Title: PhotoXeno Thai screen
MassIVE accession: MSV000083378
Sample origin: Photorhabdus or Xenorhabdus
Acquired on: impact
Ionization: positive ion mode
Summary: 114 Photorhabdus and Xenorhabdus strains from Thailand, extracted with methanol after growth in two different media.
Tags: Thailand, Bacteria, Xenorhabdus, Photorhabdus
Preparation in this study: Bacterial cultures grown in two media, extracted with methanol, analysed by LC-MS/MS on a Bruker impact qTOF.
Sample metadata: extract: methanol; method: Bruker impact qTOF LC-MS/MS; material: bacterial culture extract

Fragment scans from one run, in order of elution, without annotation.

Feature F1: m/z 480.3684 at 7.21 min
DOMINANT (> 30 %): m/z 100.1110 156.1015 340.2594 354.2751
INTERMEDIATE (10–30 %): m/z 128.1065 142.0859 227.1753 283.2017 361.2832 368.2907 424.8331
MINOR (≤ 10 %): m/z 199.1800 297.7332 326.2441

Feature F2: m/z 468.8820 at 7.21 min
DOMINANT (> 30 %): m/z 100.1111 216.2068 297.7335 354.2752 361.2831 361.7841 424.8336 425.3349
INTERMEDIATE (10–30 %): m/z 156.1014 234.1836 241.1909 298.2347 340.2587 368.2912

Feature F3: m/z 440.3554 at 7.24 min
DOMINANT (> 30 %): m/z 196.1330 213.1591 326.2437
INTERMEDIATE (10–30 %): m/z 185.1648 327.2473
MINOR (≤ 10 %): m/z 100.1111 104.0516 129.1020 142.0854 197.1361 214.1617 227.1757 275.2084 299.7302

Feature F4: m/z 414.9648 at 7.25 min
DOMINANT (> 30 %): m/z 100.1108 131.1176 297.7335 354.2762 399.3296 407.8431 408.3435 414.9685
INTERMEDIATE (10–30 %): m/z 129.1014 244.2011 340.2588 387.8273 399.8308 408.8448

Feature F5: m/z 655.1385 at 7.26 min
DOMINANT (> 30 %): m/z 102.0663 124.0808 133.0854 177.1120 221.1381 328.1869 329.1827 340.2589 427.2547
INTERMEDIATE (10–30 %): m/z 146.0929 155.0989 187.1079 300.1919 540.3416

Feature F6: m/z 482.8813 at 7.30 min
DOMINANT (> 30 %): m/z 100.1110 156.1013 340.2593 354.2747
INTERMEDIATE (10–30 %): m/z 114.0907 128.1063 142.0857 199.1804 227.1752 341.2624 368.2903 482.8855
MINOR (≤ 10 %): m/z 213.1595 355.2784

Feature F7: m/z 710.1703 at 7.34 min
DOMINANT (> 30 %): m/z 124.0801 133.0852 146.0934 177.1127 326.2436
INTERMEDIATE (10–30 %): m/z 102.0668 155.0984 168.1068 199.1255 210.1160 221.1384 243.1515 265.1642 439.3297

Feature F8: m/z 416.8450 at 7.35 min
DOMINANT (> 30 %): m/z 100.1108 219.1134 354.2752 387.8269 399.3294 407.8427 408.3441 416.8477
INTERMEDIATE (10–30 %): m/z 129.1020 131.1174 191.1185 297.7322 340.2598 388.3289

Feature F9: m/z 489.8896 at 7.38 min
DOMINANT (> 30 %): m/z 100.1110 156.1015 340.2597 354.2751
INTERMEDIATE (10–30 %): m/z 128.1064 227.1754 368.2909 489.8937
MINOR (≤ 10 %): m/z 101.1138 199.1809 213.1594 283.2013 341.2622 382.3065

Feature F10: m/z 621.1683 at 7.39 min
DOMINANT (> 30 %): m/z 102.0665 124.0799 133.0855 146.0932 155.0987 177.1122 221.1385
INTERMEDIATE (10–30 %): m/z 144.0763 166.0901 168.1068 188.1026 199.1252 243.1511 265.1647

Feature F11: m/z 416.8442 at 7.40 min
DOMINANT (> 30 %): m/z 100.1109 163.0867 189.0656 207.0762 219.1125 276.1341 304.1292 407.8426 416.8477
INTERMEDIATE (10–30 %): m/z 131.1172 277.1371 290.7249 354.2753 408.3441

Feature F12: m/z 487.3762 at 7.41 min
DOMINANT (> 30 %): m/z 100.1110 156.1014 340.2595 354.2749
INTERMEDIATE (10–30 %): m/z 128.1064 142.0858 199.1808 227.1754 368.2906
MINOR (≤ 10 %): m/z 101.1141 241.1914 283.2014 341.2628 355.2780

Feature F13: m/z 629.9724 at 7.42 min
DOMINANT (> 30 %): m/z 102.0664 124.0798 133.0852 146.0933 177.1123 221.1381
INTERMEDIATE (10–30 %): m/z 144.0764 155.0983 166.0901 168.1070 188.1027 199.1242 243.1505 265.1647

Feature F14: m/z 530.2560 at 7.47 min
DOMINANT (> 30 %): m/z 100.1111
INTERMEDIATE (10–30 %): m/z 102.0668 114.0901 128.1063 133.0858 142.0859 156.1015 227.1750 340.2600 354.2751
MINOR (≤ 10 %): m/z 101.1143 124.0805 213.1591 224.1644

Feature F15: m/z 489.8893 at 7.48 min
DOMINANT (> 30 %): m/z 100.1110 156.1015 354.2753
INTERMEDIATE (10–30 %): m/z 102.0667 124.0799 128.1065 133.0855 142.0860 199.1810 227.1757 340.2600 355.2778 368.2914 489.8944

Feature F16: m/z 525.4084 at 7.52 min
DOMINANT (> 30 %): m/z 100.1110 102.0664 124.0799 133.0854 142.0860 146.0931 177.1121 326.2443 340.2600 354.2749
INTERMEDIATE (10–30 %): m/z 155.0986 213.1596 227.1753 467.3594

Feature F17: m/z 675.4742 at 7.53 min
DOMINANT (> 30 %): m/z 102.0666 124.0802 133.0852 146.0929 177.1119 326.2429
INTERMEDIATE (10–30 %): m/z 100.1112 129.1018 144.0755 155.0982 166.0900 188.1020 310.2112 340.2588

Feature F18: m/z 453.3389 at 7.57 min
DOMINANT (> 30 %): m/z 100.1110 210.1494 340.2594
INTERMEDIATE (10–30 %): m/z 129.1017 163.0869 185.1651 196.1330 199.1801 213.1596 227.1756 453.3429
MINOR (≤ 10 %): m/z 101.1135 284.2588 341.2639

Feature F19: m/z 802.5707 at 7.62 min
DOMINANT (> 30 %): m/z 133.0856 326.2438 439.3273
INTERMEDIATE (10–30 %): m/z 102.0666 124.0802 144.0764 146.0935 177.1123 196.1331 213.1597 327.2456 440.3302 552.4106
MINOR (≤ 10 %): m/z 166.0908

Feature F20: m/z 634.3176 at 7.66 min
DOMINANT (> 30 %): m/z 159.0918
INTERMEDIATE (10–30 %): m/z 160.0951 315.1706
MINOR (≤ 10 %): m/z 102.0664 116.0699 124.0798 132.0803 133.0852 141.1022 177.1122 202.0861 285.1231 300.1707 333.1815

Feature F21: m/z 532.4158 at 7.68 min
DOMINANT (> 30 %): m/z 100.1110 102.0666 124.0801 133.0855 142.0857 340.2591 354.2751
INTERMEDIATE (10–30 %): m/z 146.0929 156.1016 177.1118 227.1751 326.2435 341.2628 467.3586

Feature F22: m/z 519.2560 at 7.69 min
DOMINANT (> 30 %): m/z 100.1111 102.0664 124.0803 128.1064 133.0854
INTERMEDIATE (10–30 %): m/z 114.0912 129.1024 142.0856 146.0931 156.1011 227.1749 290.7255 340.2599 354.2755

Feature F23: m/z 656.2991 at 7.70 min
DOMINANT (> 30 %): m/z 102.0664 124.0800 133.0854 177.1123 312.2285 656.3033
INTERMEDIATE (10–30 %): m/z 144.0759 146.0934 166.0902 188.1031 199.1442 326.2439 425.3125 559.2531

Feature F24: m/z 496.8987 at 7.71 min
DOMINANT (> 30 %): m/z 100.1111 102.0664 124.0794 133.0854 146.0931 155.0987 156.1021 177.1125 354.2763
INTERMEDIATE (10–30 %): m/z 114.0907 128.1071 142.0855 221.1387 368.2915

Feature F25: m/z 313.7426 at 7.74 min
DOMINANT (> 30 %): m/z 129.1017 275.2082
INTERMEDIATE (10–30 %): m/z 95.0846 109.1007 130.0862 147.1123 258.1822 304.7412 313.7459
MINOR (≤ 10 %): m/z 103.0532 104.0521 121.0630 137.0968 257.1986

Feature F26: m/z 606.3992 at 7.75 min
DOMINANT (> 30 %): m/z 102.0665 114.0903 124.0798 133.0855 142.0857 372.2314
INTERMEDIATE (10–30 %): m/z 100.1112 144.0763 146.0932 166.0898 177.1121 255.1708 259.1477 485.3141

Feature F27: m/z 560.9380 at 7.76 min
DOMINANT (> 30 %): m/z 102.0665 124.0799 133.0856 146.0932 177.1119 326.2439
INTERMEDIATE (10–30 %): m/z 117.0904 144.0771 155.0988 166.0900 168.1071 188.1028 221.1383 340.2593

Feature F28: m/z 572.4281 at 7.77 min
DOMINANT (> 30 %): m/z 102.0664 124.0798 133.0853 326.2437 340.2593 453.3434
INTERMEDIATE (10–30 %): m/z 146.0934 155.0984 177.1120 213.1598 327.2468 570.4202
MINOR (≤ 10 %): m/z 142.0864 144.0759

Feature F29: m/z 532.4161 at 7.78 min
DOMINANT (> 30 %): m/z 100.1111 102.0663 124.0803 133.0855 146.0932 177.1126 340.2591
INTERMEDIATE (10–30 %): m/z 142.0863 144.0767 155.0982 168.1063 199.1261 326.2453 354.2765

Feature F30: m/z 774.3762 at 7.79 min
DOMINANT (> 30 %): m/z 102.0665 124.0796 133.0859 177.1120
INTERMEDIATE (10–30 %): m/z 117.0902 129.1013 131.0680 144.0769 146.0933 166.0909 188.1029 221.1386 306.7404 665.3291

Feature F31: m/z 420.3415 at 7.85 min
DOMINANT (> 30 %): m/z 411.3399 411.8417
INTERMEDIATE (10–30 %): m/z 389.3264 389.8291 412.3431
MINOR (≤ 10 %): m/z 95.0844 109.1006 123.1159 371.8097 374.8143 380.8148 393.8219 402.8275 412.8440

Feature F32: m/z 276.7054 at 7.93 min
DOMINANT (> 30 %): m/z 192.0931 220.0881
INTERMEDIATE (10–30 %): m/z 114.0906 150.1287 185.1640 203.0848 205.1012 235.1119
MINOR (≤ 10 %): m/z 142.0861 191.0854 196.1360 208.0892 213.1607 236.0831

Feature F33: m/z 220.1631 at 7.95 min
DOMINANT (> 30 %): m/z 191.0846 192.0928
INTERMEDIATE (10–30 %): m/z 105.0706 114.0903 115.0549 178.0792 193.0992 202.0790 203.0850
MINOR (≤ 10 %): m/z 117.0711 134.9557 167.0824 182.0953 214.0963

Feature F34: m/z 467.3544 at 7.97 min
DOMINANT (> 30 %): m/z 129.1016 130.0857 147.1124 296.2587
MINOR (≤ 10 %): m/z 100.1114 104.0518 114.0907 221.0968 246.1816 249.0895 257.1984 278.2497 297.2621 324.2531

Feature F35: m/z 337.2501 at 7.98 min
DOMINANT (> 30 %): m/z 150.1292 196.1330 220.1677 326.2438
INTERMEDIATE (10–30 %): m/z 105.0690 114.0907 185.1645 213.1593 235.1809 276.7102 327.2467
MINOR (≤ 10 %): m/z 122.0957 142.0863 277.2111

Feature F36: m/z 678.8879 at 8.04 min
DOMINANT (> 30 %): m/z 102.0666 124.0800 133.0854 146.0933 177.1123 326.2439 327.2467 439.3271 440.3306
INTERMEDIATE (10–30 %): m/z 168.1063 216.2325 328.2500 441.3334 553.4145

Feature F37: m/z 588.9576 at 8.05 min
DOMINANT (> 30 %): m/z 100.1110 133.0853 142.0857 340.2595
INTERMEDIATE (10–30 %): m/z 102.0665 114.0904 124.0798 128.1063 156.1018 210.1488 213.1597 227.1753 326.2441 354.2751

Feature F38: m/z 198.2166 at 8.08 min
DOMINANT (> 30 %): m/z 98.0596 154.0737
INTERMEDIATE (10–30 %): m/z 95.0845 97.1030 107.0093 108.0673 115.0564 117.9323 126.0778 128.0614 141.0477 142.0415 149.1034 169.1323

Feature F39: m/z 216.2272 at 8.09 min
DOMINANT (> 30 %): m/z 97.0994 191.0858 198.2215
INTERMEDIATE (10–30 %): m/z 192.0919 199.2226
MINOR (≤ 10 %): m/z 107.0644 134.9543 142.0419 165.0702 178.0786 189.0717 190.0776 193.0969 202.0789

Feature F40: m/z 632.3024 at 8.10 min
DOMINANT (> 30 %): m/z 102.0666 124.0801 133.0855 177.1123 301.1188 318.1452
INTERMEDIATE (10–30 %): m/z 132.0647 144.0769 146.0936 155.0989 159.0924 168.1065 287.1755 315.1701

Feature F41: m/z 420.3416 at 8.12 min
DOMINANT (> 30 %): m/z 389.3265 411.3402 411.8414
INTERMEDIATE (10–30 %): m/z 374.8137 389.8286 410.3325 412.3431
MINOR (≤ 10 %): m/z 352.3023 352.8068 375.3160 388.3195 390.3299 402.8301 410.8337

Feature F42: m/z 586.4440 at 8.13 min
DOMINANT (> 30 %): m/z 102.0663 124.0798 133.0855 146.0932 177.1121 340.2595
INTERMEDIATE (10–30 %): m/z 100.1109 117.0900 155.0983 168.1069 199.1252 221.1388 326.2437 354.2752

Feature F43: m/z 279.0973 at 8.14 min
DOMINANT (> 30 %): m/z 191.0856 192.0930 220.0882
INTERMEDIATE (10–30 %): m/z 100.1111 193.0964 202.0772 203.0854 204.0909 205.1008 221.0905
MINOR (≤ 10 %): m/z 105.0329 115.0532 190.0780 219.0812

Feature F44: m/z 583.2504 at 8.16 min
DOMINANT (> 30 %): m/z 100.1110 102.0665 124.0798 133.0854 146.0929 177.1125
INTERMEDIATE (10–30 %): m/z 114.0910 128.1058 142.0860 144.0759 155.0983 156.1012 340.2599 354.2745

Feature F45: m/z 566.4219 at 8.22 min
DOMINANT (> 30 %): m/z 102.0665 124.0801 133.0854 177.1123 210.1488 326.2442
INTERMEDIATE (10–30 %): m/z 129.1012 146.0931 155.0981 196.1340 213.1594 340.2592 453.3450 566.4261

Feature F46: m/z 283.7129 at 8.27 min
DOMINANT (> 30 %): m/z 174.0547 189.0782 192.0927 220.0882 220.1120 248.1070
INTERMEDIATE (10–30 %): m/z 100.1109 117.0690 203.0850 205.1004 221.0924 221.1152 249.1100 280.1328

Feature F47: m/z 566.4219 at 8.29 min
DOMINANT (> 30 %): m/z 102.0665 124.0796 133.0854 177.1122
INTERMEDIATE (10–30 %): m/z 117.0906 144.0760 146.0932 155.0986 166.0903 210.1493 326.2443
MINOR (≤ 10 %): m/z 99.0797 188.1033 566.4250

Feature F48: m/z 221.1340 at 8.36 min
DOMINANT (> 30 %): m/z 191.0848 192.0906
INTERMEDIATE (10–30 %): m/z 105.0688 115.0536 134.9560 149.0212 189.0700 190.0766 203.0849
MINOR (≤ 10 %): m/z 110.0582 119.9313 121.0311 162.9471 165.0699

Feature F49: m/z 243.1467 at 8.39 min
DOMINANT (> 30 %): m/z 98.0577 120.0798 134.9788 137.0700 148.9619 154.0714 193.0980
INTERMEDIATE (10–30 %): m/z 108.0378 109.0763 116.9872 130.0693 153.8936 168.9164 172.1128

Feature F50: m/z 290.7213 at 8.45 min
DOMINANT (> 30 %): m/z 100.1111
INTERMEDIATE (10–30 %): m/z 157.1383
MINOR (≤ 10 %): m/z 101.1132 114.0903 129.1019 164.1460 185.1643 199.1801 210.1490 213.1603 227.1753 242.1932 288.2004 288.2897

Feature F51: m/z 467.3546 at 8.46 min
DOMINANT (> 30 %): m/z 100.1109 129.1019 130.0858 147.1123 298.2742
INTERMEDIATE (10–30 %): m/z 210.1487 224.1642 280.2635 340.2603 467.3582
MINOR (≤ 10 %): m/z 185.1653 199.1794 227.1767 326.2697

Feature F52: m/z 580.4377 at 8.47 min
DOMINANT (> 30 %): m/z 102.0666 124.0798 133.0853 146.0932 177.1115 210.1489 340.2594
INTERMEDIATE (10–30 %): m/z 100.1110 117.0905 144.0764 155.0978 168.1070 341.2632 580.4440

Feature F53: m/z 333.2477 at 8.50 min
DOMINANT (> 30 %): m/z 114.0907 142.0859 150.1295 196.1330 220.1677 276.7100 326.2437
INTERMEDIATE (10–30 %): m/z 185.1643 213.1597 277.2104 327.2470
MINOR (≤ 10 %): m/z 143.0897 164.1292 214.1640

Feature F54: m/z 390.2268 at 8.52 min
DOMINANT (> 30 %): m/z 114.0906 150.1293 196.1330 213.1598 220.1676 326.2437
INTERMEDIATE (10–30 %): m/z 142.0857 185.1649 235.1802 276.7097 327.2468
MINOR (≤ 10 %): m/z 164.1273 197.1364 277.2112

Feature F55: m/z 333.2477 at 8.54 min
DOMINANT (> 30 %): m/z 220.1677 276.7105 326.2451
INTERMEDIATE (10–30 %): m/z 114.0904 130.0645 142.0860 150.1288 185.1643 196.1323 213.1604 277.2095 327.2481
MINOR (≤ 10 %): m/z 129.1000 164.1278

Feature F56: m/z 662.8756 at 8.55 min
DOMINANT (> 30 %): m/z 102.0665 124.0801 133.0854 146.0934 155.0987 177.1121 225.1233 243.1337 342.2023 455.2864
INTERMEDIATE (10–30 %): m/z 166.0903 221.1389 314.2075 356.2179

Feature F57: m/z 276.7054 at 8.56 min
DOMINANT (> 30 %): m/z 220.0883
INTERMEDIATE (10–30 %): m/z 192.0930 203.0842 205.0998 235.1118
MINOR (≤ 10 %): m/z 95.0858 105.0343 191.0855 202.0767 204.0932 219.0826 221.0918 231.0810 263.1045

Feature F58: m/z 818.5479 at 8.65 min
DOMINANT (> 30 %): m/z 358.2159 471.3002
INTERMEDIATE (10–30 %): m/z 118.0677 133.0859 177.1125 196.1331 217.1367 245.1319 359.2186 472.3032 584.3834
MINOR (≤ 10 %): m/z 124.0801 340.2590 697.4655

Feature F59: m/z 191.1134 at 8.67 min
DOMINANT (> 30 %): m/z 105.0683 115.0539
INTERMEDIATE (10–30 %): m/z 103.0509 107.0481 117.0669 118.0758 120.0810 128.0303 135.0440 144.0798 152.0624 163.0863 164.1060 178.0798

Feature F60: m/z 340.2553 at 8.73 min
DOMINANT (> 30 %): m/z 100.1112 227.1757 283.7173 340.2592
INTERMEDIATE (10–30 %): m/z 114.0910 150.1291 157.1376 185.1643 196.1343 210.1481 213.1594 284.2199 326.2443
MINOR (≤ 10 %): m/z 142.0860
